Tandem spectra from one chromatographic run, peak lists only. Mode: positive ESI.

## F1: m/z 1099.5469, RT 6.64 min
230.1125: 20, 337.2219: 42, 338.2249: 10, 359.1592: 10, 365.2168: 75, 366.2206: 16, 506.2310: 8, 594.3249: 100, 595.3267: 35, 596.3297: 6

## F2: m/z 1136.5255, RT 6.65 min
344.1827: 25, 397.2073: 45, 496.2768: 28, 610.3174: 32, 709.3849: 26, 825.4364: 58, 923.4151: 100, 924.4131: 50, 1038.5444: 27, 1136.5255: 87

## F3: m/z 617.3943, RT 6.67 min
133.0851: 100, 146.0949: 18, 147.1007: 17, 173.1180: 11, 177.1108: 81, 191.1264: 27, 221.1374: 15, 229.1543: 19, 230.1133: 22, 264.1216: 14

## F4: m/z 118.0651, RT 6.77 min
117.0571: 77, 118.0648: 100

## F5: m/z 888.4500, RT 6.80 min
155.0814: 8, 229.1538: 50, 230.1573: 7, 286.1754: 20, 337.2228: 5, 359.1587: 26, 360.1623: 6, 383.2272: 100, 384.2307: 20, 506.2277: 6

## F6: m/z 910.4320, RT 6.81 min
229.1534: 6, 244.1300: 2, 245.1117: 2, 383.2273: 6, 384.2303: 4, 405.2075: 2, 649.3289: 2, 797.3472: 9, 798.3572: 4, 910.4325: 100

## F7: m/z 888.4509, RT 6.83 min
155.0804: 5, 229.1539: 56, 230.1569: 8, 286.1744: 19, 337.2238: 4, 344.1808: 5, 359.1590: 25, 383.2268: 100, 384.2303: 20, 506.2290: 6

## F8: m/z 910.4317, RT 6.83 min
133.0857: 4, 177.1112: 5, 229.1541: 8, 245.1136: 4, 383.2269: 7, 384.2306: 4, 428.2144: 3, 797.3469: 8, 798.3502: 3, 910.4335: 100

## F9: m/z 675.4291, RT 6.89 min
131.0881: 3, 133.0851: 19, 146.0943: 4, 147.1015: 4, 177.1109: 13, 191.1265: 3, 221.1373: 3, 545.2923: 5, 656.3248: 4, 673.3513: 100

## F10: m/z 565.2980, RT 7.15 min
133.0863: 25, 177.1117: 19, 193.0961: 93, 213.0873: 18, 221.0912: 42, 226.1175: 41, 230.1126: 100, 339.2021: 14, 446.2027: 22, 468.2460: 29

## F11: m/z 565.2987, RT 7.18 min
133.0850: 12, 193.0966: 73, 213.0863: 11, 221.0923: 37, 226.1184: 42, 230.1124: 100, 231.1130: 12, 339.2005: 15, 446.2017: 18, 468.2439: 25

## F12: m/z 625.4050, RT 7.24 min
133.0859: 18, 147.1019: 5, 173.0994: 3, 177.1115: 14, 191.1259: 6, 235.1531: 3, 477.9953: 3, 540.0051: 6, 622.0299: 100, 623.0309: 36

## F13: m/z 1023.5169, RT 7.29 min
229.1518: 3, 245.1139: 8, 344.1865: 2, 383.2278: 3, 384.2322: 5, 583.3235: 3, 584.3275: 3, 827.4332: 2, 910.4407: 5, 1023.5193: 100

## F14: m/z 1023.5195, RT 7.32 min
177.1102: 5, 229.1540: 12, 230.1134: 9, 245.1118: 15, 383.2296: 10, 455.2601: 6, 583.3301: 12, 827.4420: 8, 910.4329: 5, 1023.5171: 100

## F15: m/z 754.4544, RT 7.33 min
154.1213: 13, 182.1171: 14, 244.1281: 49, 245.1289: 12, 281.1838: 12, 287.2096: 14, 315.2051: 29, 376.2238: 13, 473.2741: 100, 474.2779: 32

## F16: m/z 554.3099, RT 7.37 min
133.0842: 13, 154.1217: 19, 177.1104: 15, 182.1184: 12, 245.1126: 100, 246.1172: 13, 281.1862: 10, 342.1821: 29, 427.2681: 11, 455.2651: 23

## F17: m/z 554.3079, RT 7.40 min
120.0800: 12, 154.1229: 15, 177.1112: 12, 182.1151: 13, 245.1128: 100, 281.1898: 13, 295.1651: 12, 342.1788: 34, 360.1917: 27, 455.2661: 22

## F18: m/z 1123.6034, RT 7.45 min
295.1644: 54, 344.1809: 78, 392.2179: 51, 472.2389: 38, 511.2917: 33, 539.2858: 100, 540.2891: 33, 583.3235: 50, 652.3711: 88, 653.3727: 32

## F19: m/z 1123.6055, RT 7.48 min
295.1636: 46, 344.1803: 67, 392.2179: 51, 472.2382: 32, 539.2856: 100, 540.2886: 35, 583.3229: 43, 652.3697: 76, 653.3759: 36, 780.4267: 31

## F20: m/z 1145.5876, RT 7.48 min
229.1562: 2, 245.1129: 3, 295.1712: 2, 344.1781: 3, 539.2903: 3, 583.3241: 4, 652.3739: 4, 653.3730: 2, 827.4335: 2, 1145.5897: 100

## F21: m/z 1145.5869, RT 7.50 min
245.1108: 12, 344.1870: 5, 345.1817: 3, 440.2437: 4, 539.2900: 4, 583.3272: 6, 584.3336: 4, 652.3646: 4, 1046.5035: 4, 1145.5889: 100

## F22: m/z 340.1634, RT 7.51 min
132.0420: 5, 154.0670: 3, 181.0765: 29, 182.0772: 5, 199.0859: 100, 200.0892: 18, 209.0723: 8, 227.0810: 43, 228.0841: 4, 294.1564: 5

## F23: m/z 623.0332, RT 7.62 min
331.9531: 13, 393.9703: 15, 413.9736: 15, 415.9769: 13, 455.9857: 19, 475.9911: 15, 477.9893: 38, 540.0072: 81, 558.0175: 27, 623.0330: 100

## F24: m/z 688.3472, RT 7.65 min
133.0834: 15, 183.1486: 82, 211.1426: 66, 229.1527: 24, 268.0706: 32, 326.2036: 25, 335.1486: 100, 336.1531: 24, 363.1440: 54, 364.1509: 14

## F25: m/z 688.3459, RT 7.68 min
183.1486: 79, 211.1433: 68, 229.1519: 24, 268.0724: 34, 326.2046: 17, 335.1495: 100, 336.1494: 19, 363.1425: 63, 460.1958: 18, 579.2780: 21

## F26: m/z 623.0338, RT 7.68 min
393.9699: 25, 413.9791: 15, 415.9735: 14, 455.9845: 19, 475.9929: 20, 477.9911: 41, 540.0065: 100, 541.0068: 15, 558.0165: 34, 623.0327: 96

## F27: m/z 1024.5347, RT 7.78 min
245.1122: 59, 295.1633: 76, 355.1614: 26, 373.1726: 25, 392.2173: 81, 511.2914: 41, 539.2869: 100, 540.2900: 30, 583.3231: 66, 652.3734: 65

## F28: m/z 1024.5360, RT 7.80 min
245.1131: 67, 295.1649: 78, 373.1718: 26, 392.2159: 84, 511.2892: 43, 539.2853: 100, 540.2897: 40, 583.3257: 48, 652.3705: 53, 653.3732: 26

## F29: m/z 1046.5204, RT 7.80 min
229.1545: 6, 244.1269: 3, 245.1119: 10, 274.0897: 4, 344.1787: 3, 440.2513: 4, 530.2365: 3, 583.3152: 3, 827.4268: 2, 1046.5211: 100

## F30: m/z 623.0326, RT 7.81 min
393.9689: 24, 413.9758: 15, 415.9754: 14, 455.9849: 18, 475.9932: 22, 477.9918: 39, 540.0065: 100, 541.0086: 15, 558.0179: 27, 623.0316: 100

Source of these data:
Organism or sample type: Cutibacterium acnes
Instrument: maXis
Preparation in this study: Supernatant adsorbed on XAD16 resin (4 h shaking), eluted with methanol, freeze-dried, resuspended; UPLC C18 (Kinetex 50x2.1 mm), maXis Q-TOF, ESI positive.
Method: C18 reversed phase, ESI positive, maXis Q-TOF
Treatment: monoculture
Material: culture supernatant XAD16 extract
Strain: KPA171202
Medium: BHI liquid medium
Setting: anaerobic culture
Project: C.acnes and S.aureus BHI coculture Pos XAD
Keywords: S. aureus, C. acnes, Coculture, skin microorganism
